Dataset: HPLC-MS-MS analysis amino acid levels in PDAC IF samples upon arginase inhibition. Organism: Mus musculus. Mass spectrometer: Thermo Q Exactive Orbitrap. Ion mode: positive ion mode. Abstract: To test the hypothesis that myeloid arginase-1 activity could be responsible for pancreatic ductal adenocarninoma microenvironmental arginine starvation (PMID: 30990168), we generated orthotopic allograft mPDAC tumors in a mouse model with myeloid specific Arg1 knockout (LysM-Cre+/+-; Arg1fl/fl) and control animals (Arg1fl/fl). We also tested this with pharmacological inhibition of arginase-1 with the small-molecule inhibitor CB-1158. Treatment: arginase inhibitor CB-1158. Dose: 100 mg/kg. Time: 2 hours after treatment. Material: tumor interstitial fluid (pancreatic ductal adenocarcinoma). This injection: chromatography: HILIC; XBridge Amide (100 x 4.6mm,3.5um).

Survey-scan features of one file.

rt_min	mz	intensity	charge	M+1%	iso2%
8.95	308.1167	1.1e5	-	-	-
8.95	200.9875	1.0e5	-	-	-
8.95	283.8887	9.7e4	-	-	-
8.95	254.9206	9.5e4	-	-	-
8.95	246.0038	9.5e4	-	-	-
8.95	212.9385	9.2e4	-	-	-
8.95	109.0759	8.8e4	-	-	-
8.95	303.8781	8.5e4	-	-	-
8.95	430.0222	8.3e4	-	-	-
8.95	205.0419	7.7e4	-	-	-
8.95	113.0708	6.9e4	-	-	-
8.97	231.9882	9.2e5	-	-	-
8.97	136.9337	8.2e5	-	-	-
8.97	159.0762	7.6e5	-	-	-
8.97	345.8886	6.7e5	-	-	-
8.97	283.9452	6.2e5	-	-	-
8.97	182.1166	5.4e5	-	-	-
8.97	306.9491	4.7e5	-	-	-
8.97	187.9665	4.5e5	-	-	-
8.97	377.9148	4.4e5	-	-	-
8.97	117.0843	4.4e5	-	-	-
8.97	136.9964	4.1e5	-	-	-
8.97	220.0722	3.5e5	-	-	-
8.97	121.0872	2.9e5	-	-	-
8.97	338.9759	2.7e5	-	-	-
8.97	136.9311	2.5e5	-	-	-
8.97	443.8653	2.4e5	-	-	-
8.97	248.8961	2.2e5	-	-	-
8.97	437.1431	2.1e5	-	-	-
8.97	260.0527	1.9e5	-	-	-
8.97	138.1135	1.7e5	-	-	-
8.97	281.9359	1.7e5	-	-	-
8.97	177.0878	1.7e5	-	-	-
8.97	275.9433	1.6e5	-	-	-
8.97	445.8635	1.4e5	-	-	-
8.97	285.9434	1.3e5	-	-	-
8.97	400.0294	1.1e5	-	-	-
8.97	167.9647	9.1e4	-	-	-
8.97	161.1302	8.9e4	-	-	-
8.97	312.9435	8.2e4	-	-	-
8.97	219.9174	7.7e4	-	-	-
9.00	279.9382	6.7e5	-	-	-
9.00	96.9276	4.2e5	-	-	-
9.00	381.9219	3.1e5	-	-	-
9.00	163.0896	2.8e5	-	-	-
9.00	136.9581	2.8e5	-	-	-
9.00	423.9813	2.6e5	-	-	-
9.00	475.0989	2.2e5	-	-	-
9.00	294.9870	2.2e5	-	-	-
9.00	205.1195	1.4e5	-	-	-
9.00	330.9635	1.3e5	-	-	-
9.00	298.0086	1.2e5	-	-	-
9.00	196.9522	1.1e5	-	-	-
9.00	427.0398	9.7e4	-	-	-
9.00	234.9583	9.1e4	-	-	-
9.00	110.0600	7.3e4	-	-	-
9.02	165.9665	7.0e5	-	-	-
9.02	357.0057	5.8e5	-	-	-
9.02	372.8286	4.7e5	-	-	-
9.02	256.0278	4.5e5	-	-	-
9.02	386.0254	4.3e5	-	-	-
9.02	454.9828	3.9e5	-	-	-
9.02	334.8730	3.3e5	-	-	-
9.02	181.1110	2.9e5	-	-	-
9.02	416.8549	2.9e5	-	-	-
9.02	329.9648	2.6e5	-	-	-
9.02	349.9908	2.3e5	-	-	-
9.02	208.0134	2.2e5	-	-	-
9.02	374.8264	2.1e5	-	-	-
9.02	292.8818	2.0e5	-	-	-
9.02	406.8256	1.9e5	-	-	-
9.02	258.0278	1.6e5	-	-	-
9.02	392.9055	1.6e5	-	-	-
9.02	233.9864	1.6e5	-	-	-
9.02	475.8915	1.5e5	-	-	-
9.02	404.9256	1.5e5	-	-	-
9.02	212.8698	1.3e5	-	-	-
9.02	215.0306	1.3e5	-	-	-
9.02	169.9736	1.1e5	-	-	-
9.02	266.9256	9.3e4	-	-	-
9.05	308.8492	7.9e5	-	-	-
9.05	479.0555	6.3e5	-	-	-
9.05	248.9324	5.5e5	-	-	-
9.05	196.9610	5.1e5	-	-	-
9.05	310.8469	5.0e5	-	-	-
9.05	320.8760	4.8e5	-	-	-
9.05	264.9274	4.1e5	-	-	-
9.05	210.8724	3.7e5	-	-	-
9.05	434.8658	3.7e5	-	-	-
9.05	286.8882	3.2e5	-	-	-
9.05	222.8993	2.9e5	-	-	-
9.05	294.9288	2.7e5	-	-	-
9.05	138.9192	2.6e5	-	-	-
9.05	124.9226	2.5e5	-	-	-
9.05	362.9041	2.3e5	-	-	-
9.05	193.9978	1.8e5	-	-	-
9.05	140.9423	1.6e5	-	-	-
9.05	77.9263	1.6e5	-	-	-
9.05	408.8234	1.6e5	-	-	-
9.05	191.9820	1.6e5	-	-	-
9.05	180.9662	1.5e5	-	-	-
9.05	329.9148	1.5e5	-	-	-
9.05	98.0001	1.4e5	-	-	-
9.05	86.9086	1.4e5	-	-	-
9.05	236.9025	1.3e5	-	-	-
9.05	182.8881	1.1e5	-	-	-
9.05	205.9615	1.1e5	-	-	-
9.05	198.9592	1.1e5	-	-	-
9.05	312.8445	1.1e5	-	-	-
9.05	184.8856	8.5e4	-	-	-
9.05	80.9867	8.1e4	-	-	-
9.07	74.0785	8.2e5	-	-	-
9.07	169.9945	6.1e5	-	-	-
9.07	437.0107	5.7e5	-	-	-
9.07	356.8546	3.7e5	-	-	-
9.07	400.8807	2.7e5	-	-	-
9.07	263.9643	2.1e5	-	-	-
9.07	231.9381	2.0e5	-	-	-
9.07	138.9324	1.9e5	-	-	-
9.07	361.9407	1.8e5	-	-	-
9.07	267.9714	1.6e5	-	-	-
9.07	341.0314	1.6e5	-	-	-
9.07	290.9751	1.6e5	-	-	-
9.07	439.0084	1.6e5	-	-	-
9.09	274.9093	8.9e5	-	-	-
9.09	165.9875	7.5e5	-	-	-
9.09	292.8751	5.7e5	-	-	-
9.09	421.0366	5.2e5	-	-	-
9.09	320.9154	4.0e5	-	-	-
9.09	192.9983	3.4e5	-	-	-
9.09	84.9111	3.4e5	-	-	-
9.09	294.8728	3.4e5	-	-	-
9.09	198.0846	3.2e5	-	-	-
9.09	236.0405	2.6e5	-	-	-
9.09	318.8987	2.6e5	-	-	-
9.09	243.0554	2.5e5	-	-	-
9.09	381.0786	2.5e5	-	-	-
9.09	270.9144	2.4e5	-	-	-
9.09	346.9300	2.1e5	-	-	-
9.09	246.9169	2.1e5	-	-	-
9.09	135.9771	2.0e5	-	-	-
9.09	304.9018	2.0e5	-	-	-
9.09	323.0022	1.4e5	-	-	-
9.09	482.8840	1.4e5	-	-	-
9.09	194.9664	1.4e5	-	-	-
9.09	240.0538	1.3e5	-	-	-
9.09	136.9826	1.3e5	-	-	-
9.09	194.8986	9.7e4	-	-	-
9.09	100.1119	8.1e4	-	-	-
9.12	204.9272	7.6e5	-	-	-
9.12	323.0599	7.3e5	-	-	-
9.12	340.8807	7.1e5	-	-	-
9.12	463.0817	5.6e5	-	-	-
9.12	225.0254	4.7e5	-	-	-
9.12	405.0629	4.1e5	-	-	-
9.12	162.8992	3.7e5	-	-	-
9.12	384.9070	3.6e5	-	-	-
9.12	216.0143	3.6e5	-	-	-
9.12	248.9536	3.3e5	-	-	-
9.12	222.9392	3.2e5	-	-	-
9.12	178.0586	3.2e5	-	-	-
9.12	422.8838	3.0e5	-	-	-
9.12	374.8779	2.7e5	-	-	-
9.12	202.0981	1.5e5	-	-	-
9.12	278.9550	1.2e5	-	-	-
9.12	360.9579	1.2e5	-	-	-
9.12	370.0513	1.1e5	-	-	-
9.12	360.1494	9.5e4	-	-	-
9.12	173.0210	8.9e4	-	-	-
9.14	180.9871	8.3e5	-	-	-
9.14	78.9556	7.5e5	-	-	-
9.14	96.9217	6.7e5	-	-	-
9.14	368.9330	5.1e5	-	-	-
9.14	232.9584	5.0e5	-	-	-
9.14	187.0697	5.0e5	-	-	-
9.14	307.0860	4.8e5	-	-	-
9.14	106.9505	4.1e5	-	-	-
9.14	406.9096	3.7e5	-	-	-
9.14	330.9562	3.4e5	-	-	-
9.14	230.9428	3.3e5	-	-	-
9.14	254.9405	3.2e5	-	-	-
9.14	278.8987	3.1e5	-	-	-
9.14	150.0136	2.5e5	-	-	-
9.14	154.0206	2.4e5	-	-	-
9.14	265.1115	2.3e5	-	-	-
9.14	487.0658	2.2e5	-	-	-
9.14	288.9282	2.0e5	-	-	-
9.14	98.9187	2.0e5	-	-	-
9.14	304.9416	1.9e5	-	-	-
9.14	122.9454	1.8e5	-	-	-
9.14	412.9590	1.6e5	-	-	-
9.14	336.9430	1.6e5	-	-	-
9.14	307.0284	1.4e5	-	-	-
9.14	177.0245	1.3e5	-	-	-
9.14	163.9906	1.2e5	-	-	-
9.14	290.9636	1.1e5	-	-	-
9.16	276.9014	8.6e5	-	-	-
9.16	284.9884	6.3e5	-	-	-
9.16	188.9533	6.1e5	-	-	-
9.16	447.1076	4.6e5	-	-	-
9.16	232.9796	4.6e5	-	-	-
9.16	450.9359	4.3e5	-	-	-
9.16	209.0515	4.2e5	-	-	-
9.16	216.9844	3.8e5	-	-	-
9.16	365.1047	3.5e5	-	-	-
9.16	358.9043	3.5e5	-	-	-
9.16	149.9927	3.3e5	-	-	-
9.16	178.9247	2.9e5	-	-	-
9.16	389.0889	2.5e5	-	-	-
9.16	284.9508	2.4e5	-	-	-
9.16	471.0920	1.7e5	-	-	-
9.16	146.9253	1.6e5	-	-	-
9.16	488.9128	1.6e5	-	-	-
9.16	284.8020	1.5e5	-	-	-
9.16	232.0165	1.3e5	-	-	-
9.16	152.9747	1.1e5	-	-	-
9.19	342.9300	8.3e5	-	-	-
9.19	200.0680	7.0e5	-	-	-
9.19	424.9333	6.5e5	-	-	-
9.19	262.9249	6.2e5	-	-	-
9.19	314.9824	6.0e5	-	-	-
9.19	192.0241	5.8e5	-	-	-
9.19	191.0399	5.3e5	-	-	-
9.19	440.9070	3.9e5	-	-	-
9.19	344.9276	3.3e5	-	-	-
9.19	378.0684	3.0e5	-	-	-
9.19	120.9706	2.7e5	-	-	-
9.19	178.0084	2.4e5	-	-	-
9.19	426.9306	2.3e5	-	-	-
9.19	313.9986	1.9e5	-	-	-
9.21	390.9359	7.0e5	-	-	-
9.21	238.9664	3.1e5	-	-	-
9.21	200.0405	2.9e5	-	-	-
9.21	105.0379	2.6e5	-	-	-
9.21	396.9846	2.4e5	-	-	-
9.21	104.9783	2.3e5	-	-	-
9.21	272.9543	2.3e5	-	-	-
9.21	71.2418	2.2e5	-	-	-
9.21	286.9518	2.0e5	-	-	-
9.21	296.9715	1.9e5	-	-	-
9.21	236.9509	1.8e5	-	-	-
9.21	203.0729	1.5e5	-	-	-
9.21	400.9565	1.3e5	-	-	-
9.21	369.0050	1.2e5	-	-	-
9.24	434.9619	6.4e5	-	-	-
9.24	320.9688	2.6e5	-	-	-
9.24	274.9896	2.1e5	-	-	-
9.24	318.9537	1.8e5	-	-	-
9.24	291.0544	1.6e5	-	-	-
9.24	271.9600	1.4e5	-	-	-
9.24	478.9879	1.4e5	-	-	-
9.24	178.9926	1.4e5	-	-	-
9.24	200.9746	1.3e5	-	-	-
9.24	148.0844	1.1e5	-	-	-
9.24	282.0437	1.1e5	-	-	-
9.24	114.0913	9.3e4	-	-	-
9.28	186.9029	5.4e5	-	-	-
9.28	67.2484	5.4e5	-	-	-
9.28	272.0059	3.1e5	-	-	-
9.28	436.0112	2.2e5	-	-	-
9.28	64.0212	1.6e5	-	-	-
9.28	300.0120	1.5e5	-	-	-
9.28	364.0457	1.4e5	-	-	-
9.28	187.1761	1.2e5	-	-	-
9.31	351.0183	7.4e5	-	-	-
9.31	433.0344	5.6e5	-	-	-
9.31	268.8411	5.0e5	-	-	-
9.31	269.0217	4.5e5	-	-	-
9.31	268.9481	4.4e5	-	-	-
9.31	269.0496	3.5e5	-	-	-
9.31	328.9262	3.5e5	-	-	-
9.31	146.0122	3.4e5	-	-	-
9.31	269.0259	2.9e5	-	-	-
9.31	229.0248	2.8e5	-	-	-
9.31	108.2496	1.8e5	-	-	-
9.31	350.9261	1.5e5	-	-	-
9.31	186.9717	1.5e5	-	-	-
9.31	62.4862	9.8e4	-	-	-
9.33	433.0274	5.2e5	-	-	-
9.33	164.9203	4.8e5	-	-	-
9.33	246.9231	4.0e5	-	-	-
9.33	142.9384	1.7e5	-	-	-
9.33	492.9313	1.2e5	-	-	-
9.33	183.9647	1.1e5	-	-	-
9.35	186.9761	2.6e5	-	-	-
9.35	410.9285	2.3e5	-	-	-
9.35	188.1905	1.9e5	-	-	-
9.35	105.4945	1.6e5	-	-	-
9.35	266.9562	1.6e5	-	-	-
9.35	104.9158	1.1e5	-	-	-
9.35	356.9927	1.1e5	-	-	-
9.38	104.9794	4.8e5	-	-	-
9.38	104.9857	4.7e5	-	-	-
9.38	104.9850	3.7e5	-	-	-
9.38	104.9996	2.5e5	-	-	-
9.38	104.9832	2.2e5	-	-	-
9.38	64.0099	2.2e5	-	-	-
9.38	187.0170	2.1e5	-	-	-
9.38	269.0302	2.1e5	-	-	-
9.38	187.0638	2.1e5	-	-	-
9.38	119.0577	1.5e5	-	-	-
9.40	187.0266	3.9e5	-	-	-
9.40	186.9615	2.7e5	-	-	-
9.40	269.0527	2.6e5	-	-	-
9.40	269.1197	1.8e5	-	-	-
9.40	138.0258	1.5e5	-	-	-
9.43	120.0031	5.3e5	-	-	-
9.43	82.9448	5.1e5	-	-	-
9.43	463.0141	3.9e5	-	-	-
9.43	164.9478	3.5e5	-	-	-
9.43	121.9742	3.5e5	-	-	-
9.43	162.0498	3.4e5	-	-	-
9.43	285.0556	3.3e5	-	-	-
9.43	176.0657	2.7e5	-	-	-
9.43	149.0183	2.1e5	-	-	-
9.43	350.7701	2.1e5	-	-	-
9.43	373.0570	1.4e5	-	-	-
9.43	111.0915	1.3e5	-	-	-
9.43	351.0726	1.2e5	-	-	-
9.43	166.0480	1.2e5	-	-	-
9.43	76.4789	7.1e4	-	-	-
9.45	381.0115	5.7e5	-	-	-
9.45	328.9532	5.4e5	-	-	-
9.45	203.1013	4.8e5	-	-	-
9.45	298.0242	4.7e5	-	-	-
9.45	424.9329	4.6e5	-	-	-
9.45	410.9559	4.5e5	-	-	-
9.45	255.9861	3.9e5	-	-	-
9.45	284.0091	3.8e5	-	-	-
9.45	492.9587	3.6e5	-	-	-
9.45	181.1198	3.5e5	-	-	-
9.45	136.0480	3.4e5	-	-	-
9.45	164.0291	3.3e5	-	-	-
9.45	225.0831	3.3e5	-	-	-
9.45	216.0218	3.0e5	-	-	-
9.45	78.0313	2.3e5	-	-	-
9.45	380.0273	2.1e5	-	-	-
9.45	123.0027	1.6e5	-	-	-
9.45	183.0826	1.5e5	-	-	-
9.45	451.9793	1.3e5	-	-	-
9.45	92.1100	1.2e5	-	-	-
9.45	75.0755	8.5e4	-	-	-
9.47	106.9963	9.2e5	-	-	-
9.47	62.9818	4.9e5	-	-	-
9.47	268.9743	4.7e5	-	-	-
9.47	87.7489	2.6e5	-	-	-
9.47	176.0293	2.4e5	-	-	-
9.47	228.9830	2.4e5	-	-	-
9.47	268.8779	1.9e5	-	-	-
9.47	187.0310	1.2e5	-	-	-
9.47	89.9678	9.3e4	-	-	-
9.50	67.2484	5.5e5	-	-	-
9.50	65.0129	3.7e5	-	-	-
9.50	105.0384	2.9e5	-	-	-
9.50	337.9885	2.1e5	-	-	-
9.50	351.2335	1.8e5	-	-	-
9.50	146.0267	1.6e5	-	-	-
9.50	86.0598	9.2e4	-	-	-
9.52	64.0339	2.7e5	-	-	-
9.52	105.4946	1.6e5	-	-	-
9.52	64.9775	1.1e5	-	-	-
9.52	76.4790	9.1e4	-	-	-
9.54	268.8382	4.1e5	-	-	-
9.54	188.1936	3.2e5	-	-	-
9.54	185.8082	3.1e5	-	-	-
9.54	266.9518	3.1e5	-	-	-
9.54	271.0679	2.9e5	-	-	-
9.54	148.0228	2.6e5	-	-	-
9.54	146.0236	2.5e5	-	-	-
9.54	229.1405	2.4e5	-	-	-
9.54	104.4920	2.1e5	-	-	-
9.54	75.0569	1.8e5	-	-	-
9.54	100.0754	1.1e5	-	-	-
9.54	433.3218	9.6e4	-	-	-
9.57	160.0342	2.4e5	-	-	-
9.57	206.0395	2.1e5	-	-	-
9.57	271.0625	1.8e5	-	-	-
9.57	104.4937	1.4e5	-	-	-
9.57	67.0416	9.8e4	-	-	-
9.59	62.9818	6.1e5	-	-	-
9.59	61.0398	8.1e4	-	-	-
9.61	187.0124	3.1e5	-	-	-
9.61	132.0031	2.4e5	-	-	-
9.61	174.0139	9.6e4	-	-	-
9.64	64.0099	1.9e5	-	-	-
9.64	105.0150	8.1e4	-	-	-
9.66	104.9794	4.8e5	-	-	-
9.66	146.0134	3.8e5	-	-	-
9.66	104.9628	2.7e5	-	-	-
9.66	105.0211	1.8e5	-	-	-
9.66	151.0963	9.0e4	-	-	-
9.68	106.0391	2.8e5	-	-	-
9.68	268.9700	2.4e5	-	-	-
9.68	64.0020	1.1e5	-	-	-
9.71	186.9811	5.5e5	-	-	-
9.71	67.2484	4.8e5	-	-	-
9.71	269.0464	3.8e5	-	-	-
9.71	351.0742	1.7e5	-	-	-
9.71	187.0288	1.5e5	-	-	-
9.71	146.0388	9.8e4	-	-	-
